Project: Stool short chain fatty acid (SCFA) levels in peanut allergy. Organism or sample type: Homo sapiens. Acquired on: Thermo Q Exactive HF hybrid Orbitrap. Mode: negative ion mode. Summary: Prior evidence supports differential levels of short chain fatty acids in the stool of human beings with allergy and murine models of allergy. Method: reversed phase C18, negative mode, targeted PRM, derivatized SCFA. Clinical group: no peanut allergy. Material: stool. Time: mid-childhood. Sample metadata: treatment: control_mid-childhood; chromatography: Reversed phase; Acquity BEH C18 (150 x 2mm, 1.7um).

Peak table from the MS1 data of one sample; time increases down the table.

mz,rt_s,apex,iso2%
277.8772,348,1.3e4,-
171.0195,348,9.5e3,-
256.0386,348,2.7e4,-
322.9049,348,1.6e4,-
163.9408,348,1.5e4,-
159.8933,348,1.3e4,-
247.9628,348,1.1e4,-
321.1210,348,1.0e4,-
286.9128,348,1.0e4,-
168.9197,348,7.4e3,-
290.9485,349,3.2e4,-
234.1583,349,1.3e4,-
373.9059,349,1.3e4,-
417.9259,349,1.2e4,-
443.8321,349,1.1e4,-
162.0191,349,2.6e4,-
215.0097,349,2.5e4,-
356.8315,349,1.7e4,-
199.8990,349,1.4e4,-
316.9068,349,9.9e3,-
197.1188,349,8.0e3,-
287.9063,349,1.4e4,-
197.0287,349,9.6e3,-
407.8731,349,9.2e3,-
199.9395,349,8.8e3,-
355.8560,349,8.0e3,-
186.9337,349,6.9e3,-
332.9228,349,1.0e4,-
295.9059,349,9.0e3,-
402.8996,349,8.6e3,-
396.8827,349,8.4e3,-
400.9104,349,5.2e3,-
200.9330,350,1.8e4,-
321.9045,350,1.1e4,-
259.9198,350,1.0e4,-
210.9370,350,8.6e3,-
204.9368,350,6.5e3,-
348.8599,350,6.4e3,-
181.9171,350,1.0e4,-
390.8753,350,9.4e3,-
